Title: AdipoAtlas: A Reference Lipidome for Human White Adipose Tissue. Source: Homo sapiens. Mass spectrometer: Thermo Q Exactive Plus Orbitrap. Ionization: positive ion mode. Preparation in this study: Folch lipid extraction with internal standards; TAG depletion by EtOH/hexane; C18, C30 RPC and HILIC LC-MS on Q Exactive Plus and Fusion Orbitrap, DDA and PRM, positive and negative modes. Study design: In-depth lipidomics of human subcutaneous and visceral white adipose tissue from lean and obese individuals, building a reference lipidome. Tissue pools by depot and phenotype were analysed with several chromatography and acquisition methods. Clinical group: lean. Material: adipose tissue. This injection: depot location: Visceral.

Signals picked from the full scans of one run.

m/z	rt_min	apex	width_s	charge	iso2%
692.407	2.65	1.9e7	6	1	9
346.707	2.65	1.1e7	6	2	-
587.388	2.65	3.7e6	21	-	-
357.698	2.65	3.1e6	5	2	-
153.114	2.65	2.9e6	22	-	-
264.232	2.67	4.5e6	4	1	-
339.188	2.67	4.3e6	11	-	-
158.027	2.68	4.0e6	17	-	-
163.098	2.68	2.9e6	19	1	-
272.186	2.70	2.8e7	4	1	1
248.222	2.71	1.1e8	4	1	1
279.155	2.71	4.0e6	11	-	-
270.279	2.71	3.0e6	6	1	-
288.290	2.72	2.1e8	6	1	1
361.169	2.72	3.4e6	13	-	-
609.401	2.72	3.1e6	20	-	-
151.098	2.74	3.1e6	22	-	-
198.185	2.74	5.0e6	7	-	-
304.264	2.74	4.6e6	4	1	-
158.027	2.79	3.1e6	23	-	-
157.975	2.99	1.3e7	17	-	-
355.220	3.06	3.5e6	11	2	-
157.975	3.08	1.3e7	6	-	-
335.223	3.10	6.7e6	22	2	-
652.412	3.11	4.0e6	20	1	7
377.234	3.12	1.4e7	22	2	-
326.710	3.12	3.2e6	19	2	-
368.720	3.12	3.1e6	19	2	-
608.386	3.13	4.6e6	8	1	6
157.975	3.30	1.6e7	12	-	-
157.975	3.39	1.7e7	3	-	-
159.970	3.40	6.4e6	48	-	-
198.186	3.46	5.6e6	44	-	-
175.985	3.46	4.4e6	59	-	-
157.975	3.47	1.7e7	6	-	-
200.997	3.49	1.4e7	48	-	-
181.029	3.49	7.2e6	36	-	-
199.039	3.50	5.2e6	36	-	-
199.999	3.50	3.3e6	67	-	-
157.975	3.53	1.7e7	9	-	-
326.378	3.55	2.6e8	5	1	2
199.039	3.57	4.8e6	8	1	-
159.970	3.57	6.6e6	12	-	-
158.027	3.59	3.2e6	41	-	-
631.414	3.61	3.1e6	38	2	-
200.997	3.62	1.2e7	13	-	-
198.185	3.64	5.9e6	13	-	-
298.347	3.64	3.9e6	5	1	3
399.247	3.71	1.2e7	25	2	-
776.559	3.71	5.9e6	10	1	-
774.543	3.71	3.0e6	10	1	-
306.291	3.71	2.7e6	4	1	-
752.559	3.73	4.3e7	9	1	12
750.544	3.73	2.6e7	9	1	-
748.528	3.73	7.8e6	8	1	-
778.575	3.73	4.8e6	9	1	-
780.591	3.73	3.3e6	12	-	-
367.208	3.74	2.9e6	13	1	-
270.316	3.76	2.7e6	6	1	-
332.331	3.76	3.3e7	5	1	3
738.543	3.77	4.9e6	8	1	10
724.528	3.79	4.5e7	9	1	9
722.512	3.79	2.8e6	11	1	-
304.300	3.84	9.7e7	5	1	2
200.997	3.84	1.2e7	4	-	-
768.554	3.86	1.5e7	9	1	11
766.538	3.86	3.8e6	9	1	-
198.185	3.88	5.5e6	3	-	-
726.544	3.89	1.7e7	9	1	-
729.563	3.89	1.2e7	11	-	-
157.975	3.90	1.7e7	17	-	-
159.970	3.90	6.3e6	12	-	-
175.985	3.90	4.3e6	12	-	-
728.559	3.91	2.5e7	11	-	-
740.523	3.91	3.3e6	10	1	6
714.544	3.93	2.7e6	11	1	-
357.236	3.94	8.5e6	24	2	-
700.528	3.96	3.0e7	10	1	-
157.975	3.96	1.8e7	10	-	-
702.544	3.96	1.5e7	13	-	-
730.576	3.96	6.4e6	17	1	13
175.985	3.96	4.4e6	4	-	-
346.253	3.97	3.1e6	7	1	4
703.547	4.01	6.8e6	13	1	-
198.185	4.02	5.5e6	12	-	-
175.985	4.02	4.3e6	3	-	-
744.554	4.03	1.3e7	10	1	-
742.539	4.03	4.4e6	9	1	-
653.427	4.03	3.0e6	53	-	-
200.997	4.04	1.3e7	13	-	-
199.039	4.04	4.1e6	19	-	-
298.347	4.06	1.4e7	5	1	2
718.539	4.09	8.9e6	10	1	10
746.570	4.09	7.2e6	13	1	-
716.523	4.09	6.4e6	8	1	-
304.300	4.14	4.3e7	5	1	3
158.027	4.15	3.7e6	39	1	-
284.331	4.16	3.8e6	5	1	-
675.942	4.20	2.7e6	44	1	-
421.260	4.35	1.2e7	21	2	-
